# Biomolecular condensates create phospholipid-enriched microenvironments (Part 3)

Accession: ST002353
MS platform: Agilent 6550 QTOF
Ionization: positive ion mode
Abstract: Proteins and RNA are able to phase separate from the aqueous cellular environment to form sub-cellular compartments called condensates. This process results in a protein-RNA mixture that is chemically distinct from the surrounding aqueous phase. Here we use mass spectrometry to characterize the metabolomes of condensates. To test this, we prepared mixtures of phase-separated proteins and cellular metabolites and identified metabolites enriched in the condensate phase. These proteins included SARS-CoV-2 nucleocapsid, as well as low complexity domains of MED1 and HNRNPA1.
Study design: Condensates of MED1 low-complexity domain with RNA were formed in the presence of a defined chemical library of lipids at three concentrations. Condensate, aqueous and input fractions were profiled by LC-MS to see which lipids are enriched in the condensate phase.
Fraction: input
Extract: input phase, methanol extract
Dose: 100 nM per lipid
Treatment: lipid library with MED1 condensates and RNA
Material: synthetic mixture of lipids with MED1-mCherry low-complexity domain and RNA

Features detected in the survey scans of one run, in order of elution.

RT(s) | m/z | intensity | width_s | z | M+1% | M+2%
1035 | 651.134 | 2.0e4 | 156 | - | - | -
1038 | 328.112 | 1.8e4 | 52 | - | - | -
1040 | 379.183 | 1.2e4 | 39 | - | - | -
1040 | 682.064 | 8.5e3 | 32 | - | - | -
1040 | 660.082 | 7.0e3 | 36 | - | - | -
1040 | 413.278 | 5.2e3 | 13 | - | - | -
1042 | 335.181 | 6.9e3 | 9 | - | - | -
1043 | 344.015 | 1.0e4 | 40 | - | - | -
1043 | 652.137 | 5.8e3 | 91 | - | - | -
1043 | 638.100 | 5.1e3 | 19 | - | - | -
1044 | 60.044 | 5.5e3 | 86 | - | - | -
1044 | 299.223 | 4.6e3 | 6 | - | - | -
1045 | 296.209 | 5.7e3 | 15 | - | - | -
1045 | 283.263 | 5.1e3 | 32 | - | - | -
1046 | 368.255 | 3.5e4 | 191 | - | - | -
1046 | 412.281 | 1.3e4 | 57 | - | - | -
1047 | 302.020 | 6.9e3 | 32 | - | - | -
1047 | 371.318 | 4.0e3 | 78 | - | - | -
1049 | 704.046 | 7.7e3 | 39 | - | - | -
1049 | 726.028 | 7.4e3 | 34 | - | - | -
1049 | 191.106 | 3.5e3 | 24 | - | - | -
1049 | 327.288 | 3.4e3 | 10 | - | - | -
1051 | 347.013 | 2.0e4 | 43 | - | - | -
1052 | 389.974 | 2.7e4 | 48 | - | - | -
1052 | 747.479 | 5.0e3 | 85 | - | - | -
1053 | 507.943 | 5.7e3 | 36 | - | - | -
1053 | 376.211 | 4.7e3 | 79 | - | - | -
1054 | 368.096 | 7.3e3 | 100 | - | - | -
1055 | 390.976 | 4.8e3 | 34 | - | - | -
1055 | 348.014 | 4.7e3 | 26 | - | - | -
1056 | 365.996 | 4.9e3 | 26 | - | - | -
1056 | 302.150 | 4.6e3 | 10 | - | - | -
1056 | 308.279 | 3.0e3 | 32 | - | - | -
1056 | 354.284 | 2.5e3 | 25 | - | - | -
1056 | 727.030 | 1.9e3 | 6 | - | - | -
1057 | 260.163 | 3.1e3 | 16 | - | - | -
1057 | 271.201 | 3.1e3 | 13 | - | - | -
1057 | 369.997 | 2.6e3 | 12 | - | - | -
1057 | 230.176 | 2.1e3 | 7 | - | - | -
1057 | 295.261 | 2.0e3 | 20 | - | - | -
1057 | 207.137 | 1.8e3 | 8 | - | - | -
1058 | 748.010 | 5.0e3 | 35 | - | - | -
1058 | 238.141 | 3.3e3 | 12 | - | - | -
1058 | 769.992 | 2.5e3 | 22 | - | - | -
1058 | 342.199 | 2.4e3 | 7 | - | - | -
1058 | 344.223 | 2.4e3 | 7 | - | - | -
1058 | 275.127 | 2.2e3 | 10 | - | - | -
1059 | 675.468 | 2.5e3 | 24 | - | - | -
1059 | 292.193 | 2.4e3 | 7 | - | - | -
1059 | 705.048 | 2.3e3 | 6 | - | - | -
1059 | 211.171 | 2.1e3 | 14 | - | - | -
1059 | 537.024 | 2.1e3 | 5 | - | - | -
1059 | 246.170 | 2.1e3 | 7 | - | - | -
1060 | 219.104 | 3.4e3 | 19 | - | - | -
1060 | 345.202 | 2.5e3 | 11 | - | - | -
1060 | 1031.152 | 2.4e3 | 45 | - | - | -
1060 | 345.276 | 2.1e3 | 11 | - | - | -
1060 | 328.255 | 2.0e3 | 10 | - | - | -
1060 | 275.199 | 2.0e3 | 5 | - | - | -
1060 | 443.341 | 1.8e3 | 6 | - | - | -
1061 | 359.184 | 4.2e3 | 30 | - | - | -
1061 | 349.306 | 3.2e3 | 69 | - | - | -
1061 | 327.294 | 3.1e3 | 8 | - | - | -
1061 | 185.117 | 3.0e3 | 12 | - | - | -
1061 | 275.236 | 3.0e3 | 8 | - | - | -
1061 | 266.181 | 1.9e3 | 9 | - | - | -
1062 | 169.087 | 4.9e3 | 15 | - | - | -
1062 | 287.232 | 3.4e3 | 17 | - | - | -
1062 | 264.243 | 2.6e3 | 9 | - | - | -
1062 | 270.173 | 1.9e3 | 9 | - | - | -
1062 | 441.369 | 1.9e3 | 11 | - | - | -
1063 | 285.241 | 4.2e3 | 25 | - | - | -
1063 | 331.222 | 2.7e3 | 9 | - | - | -
1063 | 199.134 | 2.4e3 | 20 | - | - | -
1063 | 421.332 | 2.0e3 | 11 | - | - | -
1063 | 250.186 | 1.9e3 | 10 | - | - | -
1064 | 474.268 | 3.5e3 | 64 | - | - | -
1064 | 239.199 | 2.6e3 | 20 | - | - | -
1064 | 123.081 | 2.5e3 | 17 | - | - | -
1064 | 365.256 | 2.4e3 | 12 | - | - | -
1065 | 363.288 | 2.3e3 | 12 | - | - | -
1065 | 203.144 | 2.3e3 | 13 | - | - | -
1065 | 341.275 | 4.6e3 | 17 | - | - | -
1065 | 415.316 | 2.5e3 | 19 | - | - | -
1065 | 292.274 | 2.0e3 | 12 | - | - | -
1065 | 361.162 | 1.8e3 | 14 | - | - | -
1066 | 133.097 | 2.6e4 | 23 | - | - | -
1066 | 238.143 | 4.0e3 | 33 | - | - | -
1066 | 331.259 | 2.5e3 | 9 | - | - | -
1066 | 387.283 | 2.4e3 | 11 | - | - | -
1067 | 233.190 | 2.4e3 | 10 | - | - | -
1067 | 373.268 | 2.4e3 | 21 | - | - | -
1067 | 401.301 | 2.2e3 | 20 | - | - | -
1067 | 195.068 | 2.0e3 | 15 | - | - | -
1067 | 356.316 | 1.9e3 | 5 | - | - | -
1068 | 102.055 | 5.2e3 | 47 | - | - | -
1068 | 287.236 | 4.3e3 | 5 | - | - | -
1068 | 193.122 | 2.6e3 | 18 | - | - | -
1068 | 344.221 | 2.6e3 | 11 | - | - | -
1069 | 413.191 | 2.6e3 | 53 | - | - | -
